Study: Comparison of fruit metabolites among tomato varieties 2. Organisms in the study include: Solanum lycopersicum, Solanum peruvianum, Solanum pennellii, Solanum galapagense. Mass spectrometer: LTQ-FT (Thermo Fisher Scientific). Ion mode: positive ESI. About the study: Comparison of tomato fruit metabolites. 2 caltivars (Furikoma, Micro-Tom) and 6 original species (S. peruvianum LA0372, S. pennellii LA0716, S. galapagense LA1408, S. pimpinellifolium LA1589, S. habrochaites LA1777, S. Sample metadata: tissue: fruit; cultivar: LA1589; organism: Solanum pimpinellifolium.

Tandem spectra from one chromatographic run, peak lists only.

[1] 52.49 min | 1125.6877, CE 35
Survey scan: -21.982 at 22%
864.5035 (21),
865.5634 (15),
899.6204 (14),
900.6261 (12),
994.6741 (13),
995.5808 (69),
996.6086 (59),
1038.6487 (30),
1039.6176 (38),
1062.6444 (13),
1063.7405 (15),
1066.5217 (999),
1067.6324 (899),
1068.5737 (12),
1096.5521 (39),
1097.7343 (39),
1106.5836 (240),
1107.6228 (252)

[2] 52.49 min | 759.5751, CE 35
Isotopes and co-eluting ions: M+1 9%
265.0987 (210),
284.9597 (198),
327.0682 (302),
413.3320 (211),
430.1093 (203),
462.3043 (598),
475.4436 (422),
477.8925 (530),
496.4010 (820),
497.6566 (224),
502.2967 (426),
503.3240 (999),
504.0285 (246),
521.3505 (561),
532.2346 (293),
544.4448 (380),
553.7308 (707),
578.4594 (224),
613.4385 (230),
692.6562 (272),
713.5034 (211),
741.2216 (718)

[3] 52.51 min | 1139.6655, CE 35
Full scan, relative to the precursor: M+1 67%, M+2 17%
914.3505 (11),
1010.4800 (50),
1053.6063 (34),
1081.5433 (999),
1082.5284 (46),
1111.6719 (24),
1121.5337 (430),
1122.5519 (14)

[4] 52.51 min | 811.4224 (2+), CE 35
666.2465 (129),
666.9611 (45),
680.2753 (493),
680.9919 (205),
722.9776 (180),
728.1127 (78),
736.7897 (999),
737.4699 (372),
788.3664 (181),
789.0897 (68),
793.2632 (55),
794.1108 (55),
802.1984 (47),
994.6320 (30),
995.5445 (32),
1065.5240 (44),
1066.5024 (74),
1164.4729 (90),
1165.5131 (230),
1166.5471 (52),
1222.5524 (73),
1223.6345 (25)

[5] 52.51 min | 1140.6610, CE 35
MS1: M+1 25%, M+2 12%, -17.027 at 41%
1010.6270 (21),
1011.4839 (43),
1054.5486 (31),
1081.5748 (330),
1082.5615 (999),
1083.5005 (22),
1111.4248 (10),
1112.5497 (28),
1121.7705 (162),
1122.6089 (390)

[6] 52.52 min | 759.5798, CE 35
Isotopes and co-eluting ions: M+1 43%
281.2444 (549),
282.3320 (304),
325.9972 (204),
327.0442 (317),
429.2650 (609),
460.5107 (535),
478.5350 (679),
485.3354 (403),
496.5801 (272),
502.4001 (999),
503.3408 (691),
533.4193 (325),
541.4256 (342),
575.3005 (198),
576.4193 (239),
603.0558 (450),
647.7845 (225),
655.6345 (369),
671.2768 (210),
698.1240 (575),
699.2449 (204),
741.6506 (296)

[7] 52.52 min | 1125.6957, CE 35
864.5122 (20),
865.5240 (12),
882.8612 (10),
899.4968 (15),
900.5171 (10),
949.4945 (13),
995.0996 (22),
995.7527 (61),
996.7166 (43),
1038.6699 (27),
1039.6842 (27),
1062.8431 (13),
1063.7893 (11),
1066.5725 (999),
1067.5933 (714),
1068.5179 (11),
1096.4922 (36),
1097.5853 (28),
1106.6018 (232),
1107.5901 (197)

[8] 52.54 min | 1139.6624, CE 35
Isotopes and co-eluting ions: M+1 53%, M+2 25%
1010.5710 (41),
1053.5364 (31),
1081.5286 (999),
1082.6124 (47),
1111.5322 (26),
1121.6034 (386),
1122.6323 (13)

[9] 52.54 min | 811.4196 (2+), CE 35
666.6083 (115),
680.3758 (497),
681.3873 (24),
722.9789 (160),
727.8138 (28),
728.6022 (30),
736.9578 (999),
788.3564 (117),
788.9861 (60),
793.2678 (64),
794.1028 (37),
994.5829 (20),
995.4294 (26),
1065.4314 (39),
1066.4579 (55),
1067.5962 (20),
1164.5952 (81),
1165.5635 (148),
1166.5630 (51),
1221.5508 (24),
1222.4509 (62),
1223.4636 (20)

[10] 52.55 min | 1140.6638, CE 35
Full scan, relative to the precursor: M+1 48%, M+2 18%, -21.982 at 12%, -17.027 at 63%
880.4779 (10),
915.4767 (12),
1010.6208 (12),
1011.5288 (30),
1054.6276 (41),
1081.7595 (166),
1082.5820 (999),
1083.6301 (24),
1112.6809 (23),
1122.5029 (439),
1123.5400 (16)

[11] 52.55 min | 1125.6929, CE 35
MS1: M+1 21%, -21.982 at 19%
864.5509 (13),
865.6171 (17),
899.5314 (13),
900.6573 (14),
995.0195 (12),
995.6616 (33),
996.5941 (66),
1038.5723 (16),
1039.5845 (40),
1063.7202 (16),
1065.6709 (34),
1066.7141 (498),
1067.6372 (999),
1068.6285 (16),
1096.5503 (13),
1097.6067 (43),
1106.0237 (18),
1106.7769 (94),
1107.6610 (275)

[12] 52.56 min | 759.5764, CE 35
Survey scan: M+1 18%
281.1408 (819),
359.1171 (394),
415.1528 (380),
416.1408 (253),
478.5548 (382),
479.3280 (447),
480.3782 (300),
489.1848 (321),
499.0076 (311),
502.3373 (999),
503.2417 (391),
561.8431 (348),
579.2463 (304),
589.8215 (444),
597.3721 (678),
618.0108 (499),
627.2103 (245),
630.1638 (310),
713.1663 (412),
722.8284 (713),
741.4393 (886),
742.5491 (617)

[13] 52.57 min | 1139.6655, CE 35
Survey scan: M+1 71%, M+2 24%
879.4612 (19),
914.4425 (12),
1010.5510 (46),
1053.5396 (27),
1081.5786 (999),
1082.6003 (36),
1111.5576 (29),
1121.5491 (411),
1122.6858 (15)

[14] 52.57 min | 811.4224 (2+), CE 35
666.3251 (165),
680.2634 (526),
680.9283 (162),
722.8156 (140),
723.4708 (46),
727.9741 (64),
736.7825 (999),
737.4842 (326),
788.5325 (269),
793.3690 (56),
793.9852 (61),
801.9243 (33),
994.3591 (27),
995.4927 (53),
1065.3689 (37),
1066.4426 (99),
1164.5018 (88),
1165.5188 (211),
1166.4847 (59),
1221.4735 (36),
1222.5306 (85),
1223.4292 (33)

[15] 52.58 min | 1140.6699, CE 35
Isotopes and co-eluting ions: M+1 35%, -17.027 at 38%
879.3777 (10),
914.4377 (16),
1010.6111 (39),
1011.6130 (41),
1053.5359 (19),
1054.6338 (36),
1081.5813 (757),
1082.6152 (999),
1083.6558 (16),
1111.5264 (20),
1112.6584 (25),
1121.6260 (272),
1122.5872 (410),
1123.4977 (12)

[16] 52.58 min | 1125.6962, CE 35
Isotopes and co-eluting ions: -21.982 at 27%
864.5090 (15),
865.5846 (13),
899.6058 (11),
900.5538 (10),
949.7201 (12),
950.7225 (10),
994.9050 (10),
995.6666 (37),
996.6029 (65),
1038.8738 (19),
1039.6976 (35),
1063.7233 (16),
1066.5342 (562),
1067.6104 (999),
1068.6509 (16),
1096.6680 (17),
1097.6257 (34),
1106.5886 (117),
1107.6337 (279)

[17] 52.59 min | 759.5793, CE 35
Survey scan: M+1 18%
270.9732 (220),
281.2194 (350),
332.2587 (223),
354.2063 (365),
423.3965 (286),
434.3897 (260),
478.6635 (567),
479.3831 (221),
497.2787 (393),
501.3689 (670),
502.2581 (333),
503.0256 (394),
503.9614 (638),
524.5953 (296),
571.2211 (266),
575.6845 (338),
576.3269 (230),
593.3716 (388),
599.1783 (236),
631.9526 (542),
720.0077 (422),
741.3013 (999)

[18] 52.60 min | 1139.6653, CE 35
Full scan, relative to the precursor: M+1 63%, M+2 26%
879.4595 (10),
914.5626 (10),
1010.4639 (40),
1053.5317 (30),
1081.5392 (999),
1082.6323 (30),
1111.5354 (29),
1121.5858 (362),
1122.6311 (14)

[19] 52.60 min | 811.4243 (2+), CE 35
666.3596 (133),
680.2658 (389),
680.9720 (149),
722.9940 (143),
727.8223 (27),
728.4879 (28),
736.9425 (999),
737.9643 (31),
788.3227 (137),
788.9473 (59),
793.6699 (68),
802.1537 (32),
995.6274 (28),
1065.4585 (35),
1066.4425 (58),
1067.4568 (27),
1164.5593 (70),
1165.5120 (128),
1166.5442 (54),
1221.5126 (33),
1222.5312 (58),
1223.5934 (24)

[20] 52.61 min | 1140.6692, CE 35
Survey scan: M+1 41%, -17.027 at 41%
880.4717 (11),
914.5795 (11),
1010.5320 (31),
1011.5596 (42),
1053.6697 (23),
1054.5938 (28),
1081.6156 (824),
1082.5865 (999),
1083.6589 (13),
1111.6554 (18),
1112.6973 (30),
1121.6237 (294),
1122.5994 (420)

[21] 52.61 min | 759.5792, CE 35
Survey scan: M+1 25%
281.0636 (491),
282.3535 (525),
314.2275 (477),
393.3071 (316),
455.0380 (483),
478.4316 (424),
479.5433 (573),
496.7470 (769),
497.5438 (383),
499.1010 (297),
502.4915 (549),
548.5053 (995),
553.1899 (436),
554.0178 (999),
558.8414 (639),
603.2330 (302),
618.6767 (540),
630.2178 (769),
631.3378 (637),
685.5795 (291),
701.2606 (487),
741.5035 (878)

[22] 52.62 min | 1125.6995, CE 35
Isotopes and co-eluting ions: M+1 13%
864.5713 (12),
865.5282 (19),
899.5293 (13),
949.4763 (10),
950.5767 (13),
995.6992 (47),
996.6134 (64),
1038.6605 (19),
1039.5928 (39),
1063.6025 (16),
1066.5746 (647),
1067.5916 (999),
1068.6677 (16),
1096.6127 (20),
1097.6128 (39),
1106.6410 (138),
1107.6187 (270)

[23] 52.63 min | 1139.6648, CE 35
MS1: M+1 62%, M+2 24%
879.4601 (11),
914.5492 (13),
1010.4856 (37),
1053.5909 (33),
1081.5078 (999),
1082.4866 (35),
1111.5229 (27),
1121.5549 (382),
1122.7054 (15)

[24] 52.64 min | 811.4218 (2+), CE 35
308.2463 (37),
666.2432 (132),
666.9398 (47),
680.2311 (468),
680.9868 (168),
722.7573 (110),
723.4305 (50),
728.0544 (55),
736.7955 (999),
737.4590 (347),
788.5334 (218),
793.2676 (46),
794.0296 (81),
802.0026 (37),
995.5001 (39),
1065.5085 (48),
1066.6259 (72),
1164.5648 (100),
1165.5179 (199),
1166.5874 (58),
1221.4851 (33),
1222.4983 (89)

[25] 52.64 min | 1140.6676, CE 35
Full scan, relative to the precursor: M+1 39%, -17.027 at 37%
879.4264 (11),
880.4833 (11),
915.6484 (16),
1010.3530 (18),
1011.5294 (44),
1053.5847 (10),
1054.5326 (29),
1081.7601 (564),
1082.6116 (999),
1083.5829 (23),
1111.9309 (16),
1112.6876 (25),
1121.6421 (155),
1122.6251 (458)

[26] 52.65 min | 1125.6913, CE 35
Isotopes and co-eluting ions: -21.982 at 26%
864.5789 (11),
865.5170 (12),
950.6409 (13),
995.5503 (33),
996.6337 (56),
1038.8215 (13),
1039.6108 (38),
1063.7672 (21),
1065.9977 (42),
1066.7448 (381),
1067.6398 (999),
1068.6215 (34),
1096.9512 (19),
1097.7809 (32),
1106.8311 (80),
1107.6451 (256)

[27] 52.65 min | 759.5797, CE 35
475.4011 (270),
479.4072 (484),
497.2547 (999),
502.2918 (288),
503.4004 (700),
545.5617 (213),
548.2964 (744),
549.0002 (227),
553.4427 (328),
559.5599 (333),
585.7101 (239),
601.5186 (240),
613.6929 (223),
616.7512 (305),
618.8228 (517),
623.1478 (483),
625.3983 (225),
630.9789 (630),
696.3633 (234),
699.3048 (258),
701.4479 (316),
713.3387 (228)

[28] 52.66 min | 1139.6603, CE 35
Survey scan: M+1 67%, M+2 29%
914.5770 (11),
1010.4519 (35),
1053.6249 (25),
1081.5613 (999),
1082.6406 (30),
1111.5527 (25),
1121.5511 (382),
1122.6453 (16)

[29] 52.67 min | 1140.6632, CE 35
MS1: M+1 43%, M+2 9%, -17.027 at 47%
915.4735 (15),
1010.7830 (12),
1011.5432 (48),
1054.5868 (33),
1078.5706 (11),
1081.6665 (149),
1082.5493 (999),
1083.3896 (34),
1112.4941 (32),
1122.4944 (444),
1123.5674 (14)

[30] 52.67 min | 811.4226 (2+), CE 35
308.2464 (31),
666.2271 (135),
680.2328 (459),
680.9686 (169),
722.7879 (122),
723.6211 (55),
727.7509 (36),
728.4586 (42),
736.7876 (999),
737.5457 (322),
788.4071 (185),
789.1616 (77),
793.5998 (120),
995.4462 (40),
1065.4766 (38),
1066.4669 (84),
1164.5217 (70),
1165.5493 (170),
1166.4279 (41),
1221.4692 (41),
1222.4702 (85),
1223.4685 (39)

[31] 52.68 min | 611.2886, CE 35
195.2178 (113),
196.1614 (95),
236.1265 (53),
237.1367 (50),
365.2307 (58),
366.2097 (91),
367.2299 (94),
368.2081 (53),
369.2715 (80),
370.2428 (80),
397.2607 (314),
398.2475 (603),
399.3129 (824),
436.2062 (63),
437.1335 (70),
438.2676 (126),
448.3071 (187),
449.2382 (640),
450.2761 (999),
579.2382 (420),
593.2498 (62),
594.3712 (41)

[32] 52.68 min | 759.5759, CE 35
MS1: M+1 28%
281.1064 (411),
281.9406 (417),
341.2295 (317),
405.6735 (157),
478.4059 (771),
479.3210 (260),
482.6505 (149),
502.3494 (549),
503.5880 (999),
504.3913 (157),
507.4712 (149),
548.2828 (293),
553.3849 (862),
575.3308 (583),
619.4257 (480),
644.1832 (306),
713.7373 (237),
723.6889 (413),
727.3192 (169),
731.4396 (323),
741.6966 (206),
742.7029 (234)

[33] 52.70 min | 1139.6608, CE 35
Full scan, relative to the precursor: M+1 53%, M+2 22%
879.4856 (13),
914.6034 (15),
1010.5496 (47),
1053.5634 (39),
1077.6268 (10),
1081.5997 (999),
1082.5503 (35),
1111.6461 (29),
1121.5457 (407),
1122.5735 (12)

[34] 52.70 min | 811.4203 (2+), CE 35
308.2561 (31),
666.4182 (193),
680.4366 (682),
722.9742 (155),
727.8503 (50),
728.5385 (46),
736.5575 (368),
737.2120 (999),
788.3499 (193),
788.9847 (83),
793.6276 (124),
794.5515 (41),
802.1908 (35),
995.4337 (33),
1065.4760 (51),
1066.4836 (84),
1164.5232 (113),
1165.5569 (203),
1166.5383 (73),
1221.5684 (39),
1222.5349 (77),
1223.5179 (40)

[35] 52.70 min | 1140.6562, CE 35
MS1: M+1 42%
914.5476 (12),
1010.6250 (28),
1011.5372 (38),
1053.5532 (15),
1054.5806 (31),
1081.5239 (510),
1082.5532 (999),
1083.6354 (22),
1111.5834 (22),
1112.6638 (30),
1121.5918 (196),
1122.6095 (400)

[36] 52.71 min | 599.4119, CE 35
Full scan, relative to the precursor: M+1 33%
181.2081 (185),
207.2533 (154),
209.1786 (234),
221.1117 (909),
223.2599 (166),
247.2147 (172),
275.2807 (181),
287.2402 (165),
289.2758 (135),
299.1950 (230),
315.2623 (129),
365.2691 (290),
375.2531 (198),
387.2697 (323),
391.3741 (410),
419.3009 (377),
431.3503 (380),
507.3152 (479),
541.3251 (157),
543.1843 (327),
563.5090 (161),
581.4456 (999)

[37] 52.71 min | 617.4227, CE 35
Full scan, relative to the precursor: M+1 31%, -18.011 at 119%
221.2375 (117),
234.0873 (55),
299.3181 (82),
301.1547 (59),
315.3481 (54),
376.2800 (51),
391.2979 (58),
405.2061 (105),
431.3544 (87),
445.4427 (60),
446.1898 (46),
507.4980 (47),
515.3550 (133),
520.2101 (62),
524.7818 (110),
525.5137 (173),
539.2518 (102),
541.5816 (59),
543.3295 (190),
559.3613 (84),
581.4293 (63),
599.3463 (999)

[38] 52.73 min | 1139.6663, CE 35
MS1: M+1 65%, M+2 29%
914.6108 (16),
1010.5837 (34),
1053.5562 (25),
1081.4922 (999),
1082.6255 (39),
1111.7290 (26),
1121.5850 (379),
1122.5652 (20)

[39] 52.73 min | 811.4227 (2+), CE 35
308.2441 (34),
456.1379 (24),
666.3008 (119),
666.9177 (35),
680.2479 (513),
681.0689 (99),
722.8392 (156),
723.7084 (29),
728.5777 (42),
736.7809 (999),
737.4587 (381),
788.5287 (274),
793.5991 (82),
994.4729 (28),
1065.3623 (34),
1066.4155 (93),
1067.4722 (33),
1164.6182 (100),
1165.5562 (183),
1166.6089 (60),
1222.4915 (90),
1359.6946 (27)

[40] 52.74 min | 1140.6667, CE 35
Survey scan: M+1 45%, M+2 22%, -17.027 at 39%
879.4722 (10),
880.4819 (10),
915.5181 (13),
1010.4827 (16),
1011.4969 (45),
1053.5022 (12),
1054.6558 (32),
1078.5703 (13),
1081.5195 (457),
1082.5469 (999),
1083.4446 (15),
1111.5764 (14),
1112.6284 (20),
1121.7327 (205),
1122.6223 (363)

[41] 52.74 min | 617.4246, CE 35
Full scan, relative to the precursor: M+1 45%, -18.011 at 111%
221.2579 (107),
286.2239 (82),
303.1649 (59),
377.3045 (85),
389.3218 (69),
391.3231 (126),
405.1347 (86),
405.9724 (64),
417.2692 (88),
431.3976 (91),
445.2928 (74),
446.4482 (57),
450.5275 (54),
491.4251 (77),
515.1671 (79),
525.3212 (270),
543.6157 (171),
548.7819 (71),
559.1686 (163),
581.2974 (76),
587.3873 (79),
599.2889 (999)

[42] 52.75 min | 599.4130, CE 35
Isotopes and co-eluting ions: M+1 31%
181.0843 (131),
195.1807 (119),
203.1044 (135),
221.2673 (869),
223.2816 (163),
235.0741 (126),
247.1957 (110),
251.2698 (140),
287.2635 (115),
299.1700 (163),
313.2041 (107),
365.3996 (114),
375.3308 (106),
377.4207 (171),
387.3367 (193),
391.2674 (312),
419.3146 (347),
431.3075 (207),
507.3788 (340),
543.4852 (161),
563.4806 (171),
581.4058 (999)

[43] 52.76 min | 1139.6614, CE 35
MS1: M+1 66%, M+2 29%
879.4106 (11),
914.4764 (12),
1010.5585 (45),
1053.5337 (29),
1081.6086 (999),
1082.5302 (27),
1111.5649 (34),
1121.6077 (358),
1122.6904 (14)

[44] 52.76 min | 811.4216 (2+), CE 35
308.2317 (26),
665.7809 (46),
666.5079 (101),
679.9063 (124),
680.5283 (385),
722.8113 (86),
723.5820 (27),
728.1573 (58),
736.9415 (999),
788.5408 (178),
793.2743 (22),
793.9849 (52),
802.1318 (39),
995.4379 (37),
1065.5111 (49),
1066.4785 (52),
1067.5135 (25),
1164.5042 (57),
1165.5232 (160),
1166.5453 (42),
1221.5078 (24),
1222.5599 (62)

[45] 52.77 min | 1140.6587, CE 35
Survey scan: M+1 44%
914.4888 (10),
915.5657 (11),
1010.5896 (25),
1011.6210 (35),
1053.5393 (16),
1054.6377 (30),
1081.5630 (601),
1082.5474 (999),
1083.5958 (17),
1111.5813 (18),
1112.6515 (26),
1121.7271 (240),
1122.6934 (376)

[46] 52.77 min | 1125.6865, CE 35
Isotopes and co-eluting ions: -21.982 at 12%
864.4645 (19),
865.5325 (10),
899.5151 (15),
900.6365 (11),
949.7183 (14),
995.6052 (76),
996.5898 (50),
1038.6864 (32),
1039.5945 (31),
1062.6450 (12),
1063.7173 (14),
1066.5393 (999),
1067.6079 (805),
1096.6409 (30),
1097.5828 (30),
1106.5791 (229),
1107.6395 (212)

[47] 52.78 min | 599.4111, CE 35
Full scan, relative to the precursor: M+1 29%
181.1311 (145),
203.1604 (112),
207.2346 (135),
209.2348 (155),
221.1527 (997),
223.2384 (149),
235.1506 (165),
247.2256 (158),
251.2502 (121),
277.1263 (126),
287.2971 (126),
299.2795 (235),
365.2722 (140),
387.3663 (194),
391.3187 (376),
413.2592 (128),
419.2953 (310),
431.3332 (239),
507.3966 (540),
543.3505 (246),
563.1733 (124),
581.4555 (999)

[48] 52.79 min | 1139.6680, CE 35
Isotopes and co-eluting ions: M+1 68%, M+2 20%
914.4554 (12),
1010.5377 (43),
1053.5837 (27),
1081.5853 (999),
1082.6545 (35),
1111.5754 (24),
1121.5905 (398),
1122.6335 (10)

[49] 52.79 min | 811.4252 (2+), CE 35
665.9846 (45),
666.5884 (119),
680.2652 (440),
681.0172 (143),
722.8694 (176),
723.6747 (30),
728.1376 (71),
736.7918 (999),
737.4646 (340),
788.4949 (227),
793.3150 (38),
793.9779 (65),
801.9898 (38),
994.4070 (29),
995.4615 (37),
1065.5504 (44),
1066.4729 (75),
1164.5303 (94),
1165.5435 (185),
1166.5010 (62),
1221.5331 (29),
1222.5704 (66)

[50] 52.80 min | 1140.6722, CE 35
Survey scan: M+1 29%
915.5879 (14),
1010.5585 (19),
1011.5305 (46),
1053.7870 (20),
1054.5895 (26),
1081.6155 (479),
1082.6080 (999),
1083.6398 (26),
1111.5236 (16),
1112.5138 (19),
1121.7683 (231),
1122.5944 (389),
1123.5210 (19)

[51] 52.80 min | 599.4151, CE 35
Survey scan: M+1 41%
181.2106 (111),
207.2327 (131),
209.2045 (225),
221.2132 (971),
223.1667 (211),
247.1641 (113),
251.1382 (197),
275.2361 (147),
287.2609 (226),
299.2183 (287),
365.2815 (200),
375.1653 (165),
377.2683 (134),
387.1796 (209),
391.3397 (404),
413.2031 (108),
419.2770 (469),
431.3259 (324),
507.2938 (589),
543.4416 (275),
563.4493 (184),
581.3965 (999)

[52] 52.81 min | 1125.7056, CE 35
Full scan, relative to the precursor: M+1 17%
864.5310 (11),
865.5427 (14),
950.6312 (11),
995.5806 (32),
996.5784 (66),
1038.7119 (24),
1039.6488 (30),
1063.7993 (10),
1066.5718 (526),
1067.6315 (999),
1068.5420 (22),
1096.6167 (19),
1097.7246 (31),
1106.7413 (123),
1107.6464 (236)

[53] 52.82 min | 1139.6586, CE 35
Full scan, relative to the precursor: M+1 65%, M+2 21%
914.4761 (17),
1010.6866 (42),
1053.7058 (23),
1081.5271 (999),
1082.5730 (40),
1111.5513 (20),
1121.5195 (362)

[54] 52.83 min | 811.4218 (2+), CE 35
666.2136 (92),
667.0333 (26),
680.2656 (372),
681.0018 (108),
722.9841 (113),
727.7130 (30),
728.4540 (26),
736.9453 (999),
738.0161 (26),
788.5493 (159),
793.7233 (82),
801.9389 (30),
994.4634 (24),
995.5012 (20),
1065.4130 (19),
1066.5471 (55),
1067.3721 (21),
1164.5159 (68),
1165.5161 (133),
1166.5007 (49),
1221.5824 (21),
1222.4457 (61)

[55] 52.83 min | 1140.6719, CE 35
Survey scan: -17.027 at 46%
915.6476 (11),
1010.5168 (14),
1011.6385 (46),
1054.6989 (28),
1081.7114 (227),
1082.5815 (999),
1083.5370 (28),
1112.6643 (31),
1121.8367 (84),
1122.6208 (360)

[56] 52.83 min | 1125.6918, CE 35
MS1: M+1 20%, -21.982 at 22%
864.4963 (18),
899.5179 (13),
900.6581 (15),
949.5370 (11),
994.7469 (12),
995.6017 (63),
996.5736 (50),
1038.7041 (28),
1039.6606 (33),
1062.6475 (16),
1063.8011 (12),
1066.5964 (999),
1067.6074 (753),
1068.4846 (11),
1096.5779 (30),
1097.6035 (28),
1106.6287 (216),
1107.6010 (206)

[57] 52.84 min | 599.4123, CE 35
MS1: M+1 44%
203.2449 (91),
207.1529 (112),
209.2528 (160),
221.1882 (797),
223.1752 (108),
233.0490 (148),
251.1973 (120),
273.2365 (122),
287.2365 (92),
299.2281 (195),
313.2219 (104),
365.3511 (127),
377.3526 (103),
387.2595 (159),
391.2563 (325),
413.2459 (143),
419.2441 (238),
431.3232 (334),
507.3266 (764),
543.2241 (294),
563.5178 (100),
581.3790 (999)

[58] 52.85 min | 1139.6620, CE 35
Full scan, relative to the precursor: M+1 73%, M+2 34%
879.6327 (10),
914.3807 (15),
1010.5286 (46),
1053.6149 (29),
1077.5984 (12),
1081.5781 (999),
1082.6458 (27),
1111.5835 (22),
1121.5404 (393),
1122.5414 (14)

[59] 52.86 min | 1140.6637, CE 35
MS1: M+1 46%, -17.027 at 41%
915.5355 (12),
1010.4830 (17),
1011.5077 (44),
1054.6599 (26),
1081.5587 (427),
1082.5836 (999),
1083.5856 (18),
1112.5264 (30),
1121.7183 (218),
1122.6011 (344)

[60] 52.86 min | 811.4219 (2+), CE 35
666.2363 (95),
667.0519 (20),
671.6714 (20),
680.2679 (422),
680.9669 (128),
722.8002 (111),
723.4995 (42),
728.1617 (38),
736.9130 (999),
737.8961 (52),
788.4965 (158),
793.5362 (95),
794.3895 (35),
802.0681 (38),
1065.4272 (46),
1066.4503 (60),
1164.5015 (71),
1165.5352 (141),
1166.5623 (53),
1221.4233 (22),
1222.5671 (72),
1223.5037 (26)

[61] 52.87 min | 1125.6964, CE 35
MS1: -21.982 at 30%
864.5000 (20),
865.5026 (13),
899.6096 (15),
949.6554 (13),
994.5688 (12),
995.6162 (76),
996.6345 (44),
1038.5687 (34),
1039.6392 (28),
1062.5688 (12),
1065.9619 (143),
1066.6566 (999),
1067.6143 (679),
1096.6074 (41),
1097.7378 (23),
1106.5857 (231),
1107.6160 (178)

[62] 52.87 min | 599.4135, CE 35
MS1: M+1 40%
181.0916 (127),
209.2392 (115),
221.1926 (787),
235.2684 (112),
247.1655 (118),
251.2746 (110),
259.2032 (108),
275.2811 (120),
277.2428 (112),
287.2990 (126),
313.3228 (100),
387.3297 (140),
391.3552 (422),
413.4933 (191),
419.2325 (198),
431.4285 (265),
441.4200 (125),
507.3464 (999),
525.3146 (110),
543.3578 (210),
563.4189 (187),
581.3620 (958)

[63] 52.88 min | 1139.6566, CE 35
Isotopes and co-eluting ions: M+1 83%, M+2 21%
914.5306 (15),
1010.4935 (43),
1053.5070 (30),
1081.5911 (999),
1082.5293 (20),
1111.5349 (27),
1121.5764 (345)
